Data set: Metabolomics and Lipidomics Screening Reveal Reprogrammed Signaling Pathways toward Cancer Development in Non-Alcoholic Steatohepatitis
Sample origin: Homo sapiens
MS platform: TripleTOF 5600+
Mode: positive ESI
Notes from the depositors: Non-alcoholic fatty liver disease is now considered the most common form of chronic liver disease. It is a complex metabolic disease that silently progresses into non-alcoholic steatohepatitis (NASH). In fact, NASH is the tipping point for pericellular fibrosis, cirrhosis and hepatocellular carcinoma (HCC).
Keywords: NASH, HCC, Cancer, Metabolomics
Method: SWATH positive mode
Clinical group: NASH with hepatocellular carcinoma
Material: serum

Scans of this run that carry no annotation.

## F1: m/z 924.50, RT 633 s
m/z:613.301; height:36.0
m/z:905.450; height:88.0
m/z:905.513; height:62.8
m/z:906.474; height:53.2
m/z:906.521; height:38.3
m/z:907.494; height:33.5
m/z:908.795; height:28.1
m/z:914.526; height:30.4
m/z:921.495; height:100.0
m/z:922.527; height:68.6

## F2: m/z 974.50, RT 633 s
m/z:635.273; height:22.1
m/z:651.255; height:36.2
m/z:652.257; height:28.6
m/z:958.733; height:25.6
m/z:965.539; height:100.0
m/z:966.526; height:51.5
m/z:966.728; height:23.9
m/z:967.136; height:24.4
m/z:967.382; height:39.1
m/z:967.540; height:41.1

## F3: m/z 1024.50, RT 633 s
m/z:1005.598; height:64.7
m/z:1007.420; height:41.1
m/z:1009.367; height:44.3
m/z:1009.523; height:56.0
m/z:1009.573; height:100.0
m/z:1012.895; height:42.7
m/z:1015.204; height:45.5
m/z:1018.399; height:44.3
m/z:1019.391; height:41.6
m/z:1020.404; height:76.3

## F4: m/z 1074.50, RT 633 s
m/z:1050.825; height:70.1
m/z:1051.489; height:61.3
m/z:1053.321; height:59.1
m/z:1054.563; height:100.0
m/z:1058.399; height:82.3
m/z:1059.456; height:72.2
m/z:1061.500; height:65.0
m/z:1064.435; height:59.9
m/z:1065.604; height:56.2
m/z:1069.604; height:77.6

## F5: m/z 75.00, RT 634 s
m/z:53.001; height:6.3
m/z:55.053; height:6.4
m/z:58.067; height:7.9
m/z:59.050; height:100.0
m/z:60.045; height:3.8
m/z:60.081; height:3.7
m/z:61.036; height:10.5
m/z:65.037; height:4.2
m/z:69.045; height:19.1
m/z:70.062; height:6.4

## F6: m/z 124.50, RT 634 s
m/z:58.064; height:71.3
m/z:59.048; height:13.7
m/z:59.071; height:23.9
m/z:65.038; height:11.4
m/z:70.064; height:15.3
m/z:72.080; height:10.4
m/z:73.065; height:10.8
m/z:114.068; height:6.4
m/z:116.073; height:7.2
m/z:118.084; height:100.0

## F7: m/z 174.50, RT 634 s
m/z:103.035; height:21.7
m/z:120.078; height:18.9
m/z:135.042; height:27.3
m/z:135.101; height:19.2
m/z:149.023; height:45.2
m/z:149.114; height:16.2
m/z:162.112; height:100.0
m/z:163.115; height:22.5
m/z:171.109; height:17.7
m/z:171.149; height:32.5

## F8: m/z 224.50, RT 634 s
m/z:73.065; height:31.7
m/z:91.056; height:21.6
m/z:93.070; height:31.0
m/z:149.024; height:100.0
m/z:159.064; height:30.4
m/z:165.055; height:32.5
m/z:205.160; height:58.8
m/z:207.156; height:20.1
m/z:219.176; height:24.1
m/z:220.184; height:20.8

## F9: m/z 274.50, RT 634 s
m/z:149.023; height:100.0
m/z:150.025; height:13.0
m/z:193.086; height:6.9
m/z:205.084; height:9.6
m/z:213.103; height:4.0
m/z:225.102; height:4.0
m/z:227.123; height:4.6
m/z:241.097; height:9.2
m/z:253.139; height:3.9
m/z:255.112; height:9.7

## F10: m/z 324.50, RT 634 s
m/z:174.091; height:23.5
m/z:216.103; height:23.5
m/z:241.097; height:55.1
m/z:255.113; height:71.5
m/z:283.108; height:92.8
m/z:301.118; height:100.0
m/z:302.119; height:25.6
m/z:310.201; height:89.1
m/z:311.203; height:25.5
m/z:315.133; height:58.5

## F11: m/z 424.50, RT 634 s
m/z:112.895; height:16.8
m/z:133.085; height:18.1
m/z:149.024; height:14.2
m/z:185.116; height:25.0
m/z:299.139; height:100.0
m/z:300.140; height:28.2
m/z:301.122; height:17.6
m/z:393.076; height:16.7
m/z:402.282; height:16.5
m/z:405.185; height:21.2

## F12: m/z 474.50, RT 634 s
m/z:133.084; height:33.0
m/z:221.084; height:29.6
m/z:341.020; height:92.4
m/z:342.021; height:28.1
m/z:429.090; height:56.4
m/z:445.121; height:100.0
m/z:446.115; height:31.0
m/z:460.170; height:30.7
m/z:463.269; height:39.7
m/z:464.288; height:38.3

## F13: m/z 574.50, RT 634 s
m/z:342.078; height:3.5
m/z:343.164; height:100.0
m/z:344.168; height:66.8
m/z:345.172; height:15.0
m/z:466.232; height:34.1
m/z:467.240; height:60.3
m/z:468.243; height:23.6
m/z:469.242; height:4.1

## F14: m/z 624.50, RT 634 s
m/z:355.068; height:6.0
m/z:365.148; height:17.0
m/z:366.148; height:5.9
m/z:381.122; height:18.2
m/z:490.230; height:7.5
m/z:610.185; height:9.7
m/z:611.179; height:7.1
m/z:613.299; height:100.0
m/z:614.303; height:38.7
m/z:615.304; height:10.9

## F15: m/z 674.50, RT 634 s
m/z:355.124; height:29.6
m/z:403.100; height:9.9
m/z:629.263; height:9.3
m/z:635.278; height:25.7
m/z:651.253; height:100.0
m/z:652.258; height:41.0
m/z:653.252; height:21.0
m/z:657.282; height:15.0
m/z:667.226; height:31.7
m/z:668.236; height:13.6

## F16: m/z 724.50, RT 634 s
m/z:371.100; height:100.0
m/z:608.130; height:39.9
m/z:625.136; height:28.3
m/z:667.226; height:83.2
m/z:668.226; height:50.9
m/z:673.236; height:71.7
m/z:689.220; height:38.1
m/z:690.209; height:28.0
m/z:705.213; height:32.9
m/z:713.335; height:30.8

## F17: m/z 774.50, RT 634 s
m/z:414.301; height:63.4
m/z:689.212; height:67.9
m/z:747.177; height:63.8
m/z:758.216; height:75.6
m/z:759.224; height:100.0
m/z:760.231; height:80.0
m/z:766.146; height:76.1
m/z:768.337; height:86.1
m/z:769.341; height:57.6
m/z:772.398; height:79.0

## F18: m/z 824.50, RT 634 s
m/z:801.462; height:28.8
m/z:803.362; height:35.2
m/z:806.470; height:30.5
m/z:810.292; height:51.6
m/z:810.459; height:30.4
m/z:811.311; height:31.4
m/z:815.410; height:27.5
m/z:816.309; height:38.0
m/z:817.420; height:100.0
m/z:818.420; height:30.8

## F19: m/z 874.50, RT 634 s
m/z:856.376; height:26.3
m/z:857.545; height:31.5
m/z:860.731; height:33.3
m/z:861.124; height:21.0
m/z:861.433; height:100.0
m/z:862.456; height:64.6
m/z:863.448; height:40.6
m/z:864.327; height:27.6
m/z:867.507; height:21.1
m/z:868.518; height:25.2

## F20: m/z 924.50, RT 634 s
m/z:613.298; height:26.1
m/z:901.559; height:18.8
m/z:902.372; height:21.7
m/z:905.480; height:100.0
m/z:906.466; height:55.9
m/z:908.536; height:18.3
m/z:913.362; height:18.8
m/z:914.530; height:17.9
m/z:921.491; height:95.4
m/z:922.518; height:46.0

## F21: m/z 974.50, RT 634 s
m/z:635.282; height:21.9
m/z:651.247; height:47.4
m/z:951.528; height:19.0
m/z:958.740; height:16.9
m/z:965.525; height:100.0
m/z:966.342; height:15.7
m/z:966.534; height:61.3
m/z:967.119; height:18.3
m/z:967.335; height:21.7
m/z:967.532; height:40.9

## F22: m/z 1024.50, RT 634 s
m/z:992.381; height:24.9
m/z:1009.179; height:42.5
m/z:1009.567; height:100.0
m/z:1010.562; height:42.9
m/z:1011.172; height:23.8
m/z:1013.371; height:28.7
m/z:1014.453; height:30.9
m/z:1016.386; height:30.2
m/z:1018.530; height:27.4
m/z:1021.337; height:26.7

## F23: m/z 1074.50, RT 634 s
m/z:1021.301; height:52.4
m/z:1051.375; height:56.6
m/z:1053.571; height:100.0
m/z:1054.563; height:65.4
m/z:1054.633; height:50.0
m/z:1056.615; height:55.3
m/z:1058.231; height:72.3
m/z:1062.987; height:55.0
m/z:1071.365; height:71.2
m/z:1071.907; height:65.8

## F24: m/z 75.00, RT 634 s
m/z:50.014; height:5.4
m/z:53.001; height:9.3
m/z:58.065; height:5.5
m/z:59.005; height:6.5
m/z:59.051; height:100.0
m/z:60.046; height:5.6
m/z:61.034; height:16.8
m/z:69.043; height:15.2
m/z:70.064; height:6.5
m/z:72.080; height:9.9

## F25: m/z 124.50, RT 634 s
m/z:58.066; height:67.7
m/z:59.051; height:10.0
m/z:59.072; height:20.8
m/z:65.039; height:10.2
m/z:70.065; height:15.5
m/z:73.066; height:9.1
m/z:84.080; height:6.6
m/z:118.087; height:100.0
m/z:119.090; height:8.7
m/z:121.027; height:7.1

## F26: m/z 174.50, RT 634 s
m/z:103.040; height:20.7
m/z:120.082; height:15.9
m/z:133.064; height:16.7
m/z:135.044; height:25.5
m/z:149.023; height:27.9
m/z:157.093; height:16.2
m/z:158.097; height:16.6
m/z:161.093; height:16.5
m/z:162.112; height:100.0
m/z:171.149; height:30.9

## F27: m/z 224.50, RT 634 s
m/z:91.055; height:28.7
m/z:93.069; height:28.0
m/z:118.062; height:25.5
m/z:149.022; height:94.0
m/z:159.067; height:32.5
m/z:165.056; height:46.4
m/z:177.055; height:27.5
m/z:205.159; height:100.0
m/z:217.109; height:36.7
m/z:220.182; height:33.2

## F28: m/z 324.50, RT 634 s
m/z:85.029; height:32.8
m/z:215.118; height:28.8
m/z:216.102; height:27.9
m/z:241.096; height:54.6
m/z:255.112; height:59.9
m/z:283.106; height:79.9
m/z:301.117; height:86.0
m/z:310.200; height:100.0
m/z:311.202; height:26.1
m/z:315.134; height:57.9

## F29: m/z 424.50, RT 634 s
m/z:133.085; height:22.0
m/z:299.142; height:100.0
m/z:300.139; height:28.2
m/z:393.080; height:25.0
m/z:405.190; height:20.4
m/z:409.056; height:23.2
m/z:412.245; height:19.7
m/z:413.249; height:20.2
m/z:416.256; height:22.5
m/z:418.141; height:29.4

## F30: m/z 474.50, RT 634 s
m/z:133.086; height:40.3
m/z:147.064; height:32.4
m/z:221.084; height:34.5
m/z:341.013; height:96.8
m/z:371.119; height:42.3
m/z:429.093; height:74.6
m/z:430.089; height:31.5
m/z:445.122; height:100.0
m/z:446.120; height:39.6
m/z:471.183; height:37.3

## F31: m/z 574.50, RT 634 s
m/z:343.161; height:100.0
m/z:344.166; height:68.1
m/z:345.169; height:16.2
m/z:466.229; height:44.4
m/z:467.237; height:57.6
m/z:468.239; height:21.6
m/z:469.244; height:4.5

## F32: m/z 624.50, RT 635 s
m/z:365.147; height:16.0
m/z:381.118; height:18.9
m/z:382.121; height:5.6
m/z:490.229; height:7.7
m/z:610.179; height:8.4
m/z:611.273; height:5.7
m/z:613.297; height:100.0
m/z:614.300; height:44.4
m/z:615.300; height:14.1
m/z:616.290; height:5.6

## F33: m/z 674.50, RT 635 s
m/z:355.126; height:31.0
m/z:403.101; height:18.5
m/z:528.187; height:12.3
m/z:635.276; height:23.2
m/z:651.253; height:100.0
m/z:652.256; height:42.5
m/z:653.263; height:32.1
m/z:657.260; height:16.4
m/z:667.227; height:45.2
m/z:668.234; height:20.4

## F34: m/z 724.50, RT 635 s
m/z:371.099; height:99.5
m/z:607.120; height:41.6
m/z:608.121; height:64.2
m/z:610.125; height:44.4
m/z:667.223; height:57.6
m/z:673.232; height:100.0
m/z:689.205; height:52.9
m/z:701.379; height:41.9
m/z:711.292; height:45.0
m/z:713.302; height:42.9

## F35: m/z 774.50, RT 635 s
m/z:414.299; height:68.2
m/z:689.211; height:64.5
m/z:752.466; height:73.2
m/z:757.356; height:100.0
m/z:758.384; height:86.0
m/z:761.452; height:61.3
m/z:764.319; height:64.3
m/z:765.309; height:64.6
m/z:766.137; height:78.7
m/z:772.291; height:78.8

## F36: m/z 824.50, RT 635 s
m/z:801.448; height:44.7
m/z:802.419; height:51.9
m/z:808.343; height:42.4
m/z:809.370; height:36.7
m/z:810.307; height:85.8
m/z:811.304; height:50.6
m/z:812.295; height:33.6
m/z:812.508; height:33.5
m/z:817.415; height:100.0
m/z:818.421; height:50.9

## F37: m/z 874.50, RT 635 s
m/z:856.531; height:27.3
m/z:859.419; height:47.3
m/z:860.735; height:44.5
m/z:860.929; height:31.4
m/z:861.451; height:100.0
m/z:862.433; height:34.5
m/z:863.468; height:32.4
m/z:867.509; height:26.7
m/z:871.901; height:26.8
m/z:872.343; height:26.0

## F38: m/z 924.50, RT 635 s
m/z:613.295; height:33.4
m/z:902.572; height:25.3
m/z:902.747; height:30.0
m/z:904.358; height:25.3
m/z:905.176; height:32.4
m/z:905.458; height:88.2
m/z:905.544; height:27.3
m/z:906.503; height:61.2
m/z:921.503; height:100.0
m/z:922.514; height:34.0

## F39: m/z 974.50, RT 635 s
m/z:635.278; height:33.7
m/z:958.564; height:33.5
m/z:963.555; height:25.2
m/z:965.526; height:100.0
m/z:966.537; height:56.2
m/z:966.734; height:24.7
m/z:967.131; height:24.7
m/z:967.554; height:47.2
m/z:968.432; height:27.5
m/z:971.784; height:24.1

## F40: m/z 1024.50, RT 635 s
m/z:1002.579; height:18.3
m/z:1006.374; height:23.8
m/z:1009.540; height:100.0
m/z:1010.539; height:68.3
m/z:1011.560; height:34.5
m/z:1012.596; height:20.0
m/z:1013.123; height:18.4
m/z:1013.906; height:23.3
m/z:1014.273; height:17.5
m/z:1014.949; height:17.6

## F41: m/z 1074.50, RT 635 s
m/z:1050.817; height:56.2
m/z:1053.183; height:53.0
m/z:1053.567; height:100.0
m/z:1054.579; height:75.8
m/z:1055.529; height:77.5
m/z:1060.288; height:43.7
m/z:1068.642; height:64.7
m/z:1069.477; height:43.8
m/z:1071.940; height:47.2
m/z:1072.565; height:45.2

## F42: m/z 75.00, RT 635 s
m/z:53.001; height:7.5
m/z:55.055; height:3.9
m/z:56.046; height:4.2
m/z:58.065; height:3.7
m/z:59.053; height:100.0
m/z:60.052; height:10.9
m/z:61.037; height:18.9
m/z:69.045; height:20.9
m/z:70.066; height:9.0
m/z:72.079; height:5.5

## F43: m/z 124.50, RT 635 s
m/z:58.066; height:72.4
m/z:59.050; height:14.4
m/z:59.073; height:21.5
m/z:65.039; height:11.9
m/z:70.066; height:10.4
m/z:72.080; height:11.2
m/z:73.065; height:10.8
m/z:118.087; height:100.0
m/z:119.090; height:8.2
m/z:121.032; height:8.4

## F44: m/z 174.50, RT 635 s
m/z:84.959; height:15.9
m/z:103.040; height:22.9
m/z:120.080; height:16.5
m/z:130.068; height:21.3
m/z:135.044; height:35.6
m/z:149.023; height:34.5
m/z:157.093; height:18.5
m/z:162.113; height:100.0
m/z:163.041; height:16.6
m/z:171.151; height:15.7

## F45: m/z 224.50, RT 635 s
m/z:73.065; height:23.6
m/z:119.086; height:25.2
m/z:149.024; height:100.0
m/z:159.065; height:27.7
m/z:165.057; height:28.7
m/z:188.070; height:29.6
m/z:205.157; height:74.8
m/z:207.153; height:24.6
m/z:217.101; height:33.0
m/z:220.182; height:26.0

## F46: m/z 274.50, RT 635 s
m/z:85.027; height:3.8
m/z:149.023; height:100.0
m/z:150.026; height:10.3
m/z:193.086; height:7.9
m/z:205.085; height:8.8
m/z:227.126; height:6.3
m/z:241.097; height:4.4
m/z:252.157; height:4.2
m/z:253.106; height:5.0
m/z:255.113; height:9.4

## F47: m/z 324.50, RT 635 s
m/z:85.029; height:38.3
m/z:215.119; height:30.6
m/z:216.104; height:26.4
m/z:241.098; height:44.1
m/z:255.114; height:64.2
m/z:283.108; height:70.8
m/z:301.119; height:67.6
m/z:310.201; height:100.0
m/z:311.207; height:28.4
m/z:315.133; height:54.7

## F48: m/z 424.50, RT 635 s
m/z:295.108; height:23.6
m/z:299.140; height:100.0
m/z:300.143; height:17.3
m/z:371.128; height:18.6
m/z:393.082; height:17.4
m/z:409.056; height:24.6
m/z:409.185; height:19.6
m/z:415.255; height:26.2
m/z:418.144; height:24.4
m/z:421.257; height:18.0

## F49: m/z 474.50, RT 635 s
m/z:221.081; height:31.2
m/z:341.015; height:81.5
m/z:369.123; height:39.7
m/z:429.090; height:59.6
m/z:430.089; height:37.2
m/z:445.121; height:100.0
m/z:446.117; height:68.3
m/z:447.115; height:32.9
m/z:453.205; height:29.3
m/z:464.285; height:36.1

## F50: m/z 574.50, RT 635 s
m/z:342.076; height:3.2
m/z:343.163; height:100.0
m/z:344.168; height:70.6
m/z:345.171; height:18.8
m/z:466.232; height:46.3
m/z:467.241; height:59.4
m/z:468.244; height:23.8
m/z:469.243; height:3.3

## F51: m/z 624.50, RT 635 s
m/z:355.070; height:6.7
m/z:365.148; height:15.9
m/z:366.151; height:5.0
m/z:381.123; height:19.7
m/z:490.231; height:9.5
m/z:506.202; height:6.3
m/z:610.185; height:7.3
m/z:613.300; height:100.0
m/z:614.305; height:42.2
m/z:615.306; height:11.5

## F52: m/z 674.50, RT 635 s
m/z:355.128; height:30.3
m/z:403.106; height:12.1
m/z:528.189; height:12.5
m/z:635.281; height:14.2
m/z:651.258; height:100.0
m/z:652.261; height:46.4
m/z:653.257; height:33.2
m/z:667.225; height:41.2
m/z:669.241; height:14.5
m/z:671.281; height:11.5

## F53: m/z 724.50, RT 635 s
m/z:371.100; height:97.8
m/z:421.054; height:37.1
m/z:607.126; height:60.9
m/z:608.136; height:78.6
m/z:625.130; height:35.9
m/z:667.230; height:100.0
m/z:673.234; height:54.3
m/z:701.377; height:49.5
m/z:708.423; height:39.0
m/z:713.335; height:35.0

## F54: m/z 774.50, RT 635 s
m/z:757.362; height:100.0
m/z:758.220; height:85.8
m/z:758.351; height:50.6
m/z:759.233; height:53.4
m/z:759.341; height:45.0
m/z:763.327; height:43.7
m/z:766.157; height:96.3
m/z:767.158; height:60.8
m/z:772.181; height:42.6
m/z:772.373; height:55.3

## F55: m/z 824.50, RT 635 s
m/z:345.143; height:28.0
m/z:801.383; height:33.4
m/z:802.426; height:29.9
m/z:803.390; height:32.6
m/z:810.298; height:77.4
m/z:811.323; height:52.5
m/z:812.519; height:40.4
m/z:817.409; height:100.0
m/z:818.424; height:57.0
m/z:819.457; height:31.9

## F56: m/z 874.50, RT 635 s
m/z:857.529; height:17.3
m/z:858.460; height:20.0
m/z:859.425; height:26.4
m/z:860.329; height:18.5
m/z:860.517; height:17.3
m/z:861.447; height:100.0
m/z:862.444; height:37.9
m/z:863.467; height:17.7
m/z:867.336; height:16.2
m/z:869.413; height:18.2

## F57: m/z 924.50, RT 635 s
m/z:901.397; height:19.8
m/z:901.579; height:21.0
m/z:901.964; height:18.8
m/z:904.360; height:17.4
m/z:905.476; height:80.7
m/z:906.470; height:22.6
m/z:908.301; height:24.8
m/z:914.383; height:19.4
m/z:921.511; height:100.0
m/z:922.508; height:33.5

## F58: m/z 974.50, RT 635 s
m/z:635.277; height:22.9
m/z:651.258; height:28.4
m/z:953.407; height:21.1
m/z:958.511; height:22.6
m/z:965.522; height:100.0
m/z:966.531; height:52.9
m/z:967.125; height:29.7
m/z:967.335; height:22.3
m/z:967.527; height:20.3
m/z:970.379; height:24.3

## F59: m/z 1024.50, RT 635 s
m/z:1001.385; height:15.3
m/z:1005.358; height:19.9
m/z:1009.558; height:100.0
m/z:1010.545; height:72.0
m/z:1011.557; height:32.5
m/z:1012.381; height:23.2
m/z:1014.586; height:20.3
m/z:1016.602; height:17.6
m/z:1021.445; height:20.0
m/z:1021.584; height:18.1

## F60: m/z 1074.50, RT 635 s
m/z:1048.421; height:62.5
m/z:1051.307; height:78.6
m/z:1051.629; height:53.3
m/z:1053.579; height:100.0
m/z:1054.428; height:48.2
m/z:1056.561; height:55.4
m/z:1061.419; height:79.0
m/z:1068.331; height:51.9
m/z:1069.385; height:73.8
m/z:1069.567; height:77.3
